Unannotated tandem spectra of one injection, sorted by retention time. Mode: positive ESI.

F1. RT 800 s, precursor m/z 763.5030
591.4889/100
592.4968/63
251.2299/30
467.3627/27
575.4934/22
593.4824/21
589.4761/20
760.5671/17
280.2214/17
194.9924/16
590.4644/16
279.2299/16
666.2343/15
252.2377/14
495.3901/13
183.1346/13
521.7675/13
676.8395/13
368.0933/12
277.2096/12
285.0009/12
437.1785/12

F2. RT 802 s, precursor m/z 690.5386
184.0701/100
688.9070/86
620.4121/31
690.5403/30
299.1186/28
490.2673/28
185.0720/25
532.4658/23
581.2526/22
309.1458/20
280.2854/20
363.2782/20
500.2971/20
638.8568/20
653.3807/20
656.1210/20
685.9748/19
269.1183/18
364.2265/18
489.1106/18
615.5078/18
384.1142/17

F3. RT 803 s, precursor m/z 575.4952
352.2444/100
334.2363/46
575.4970/31
558.4457/21
353.2479/20
252.2626/19
335.2398/9
235.2356/8
246.0933/8
262.1113/8
268.1989/7
296.9396/7
535.3676/7
242.2384/6
342.6691/6
397.1919/6
560.4433/6
319.2243/5
312.9457/5
573.4976/5
554.0232/5
246.2333/5

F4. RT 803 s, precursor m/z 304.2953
304.2946/100
212.2257/47
222.8969/13
263.1492/9
215.9848/4

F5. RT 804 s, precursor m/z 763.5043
591.4905/100
467.3705/30
592.4899/28
760.5716/23
589.4846/23
575.4842/22
593.4999/19
279.2328/18
353.2646/16
251.2368/13
590.4814/13
468.3764/12
314.2718/10
261.2190/10
184.0674/10
588.4464/9
747.3613/9
313.2690/9
631.3763/9
620.4246/8
153.1267/8
679.1965/8

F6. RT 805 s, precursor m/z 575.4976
334.2384/100
352.2439/98
575.4917/44
353.2499/23
252.2589/14
313.2728/14
558.4500/14
336.2292/13
573.5146/12
479.3755/12
242.2384/11
465.3139/11
572.9069/10
573.3952/10
324.3242/9
327.1544/9
335.2402/9
354.2469/9
405.1718/9
355.2434/9
438.7527/9
391.1803/8

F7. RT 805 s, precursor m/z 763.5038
591.4910/100
592.4866/55
760.5705/25
467.3716/25
593.5089/22
277.2096/20
590.4777/18
279.2291/17
589.4673/16
251.2255/14
761.5836/13
215.1798/13
280.2321/12
500.3884/11
759.4692/11
313.2636/10
261.2174/10
492.8395/10
337.2742/10
760.4215/10
146.1094/9
577.4933/9

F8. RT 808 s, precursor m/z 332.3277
332.3264/100
240.2637/35
227.1330/27
289.1375/24
330.1653/23
293.2166/22
235.1476/21
287.1140/18
329.1969/18
248.1275/17
281.0971/17
241.2671/15
330.3097/13
214.0871/12
295.1299/12
293.0747/11
291.6795/7
272.7593/6

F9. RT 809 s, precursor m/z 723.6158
723.6172/100
414.3511/61
411.3517/47
721.4532/44
549.4785/28
708.4956/26
290.1573/24
720.4359/24
709.8339/23
602.4200/21
237.1422/20
380.2963/20
551.4904/20
304.2338/20
351.3494/19
550.4752/19
289.1375/17
512.2015/17
516.1041/17
220.0509/16
430.3942/16
535.4266/16

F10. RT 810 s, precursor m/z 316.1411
250.1199/100
265.1409/78
301.1190/60
280.1655/55
247.1344/39
238.1214/31
210.0860/28
225.1008/26
254.1483/24
209.0801/22
232.1076/19
252.1381/19
224.1168/18
143.0663/17
197.0989/17
240.1100/17
302.1249/16
181.0957/15
219.0685/15
235.1085/14
227.1714/13
244.0475/13

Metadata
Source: Cyanobacteria
Instrument: microTOF LC
Preparation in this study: Crude extracts and 75% and 100% MeOH fractions after C8 chromatography; analysed by LC-MS on a microTOF LC instrument.
Sample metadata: setting: freshwater; material: culture extract; method: microTOF LC
Project: Freshwater Cyanobacteria Crudes and Fractions University of Hawaii at Manoa
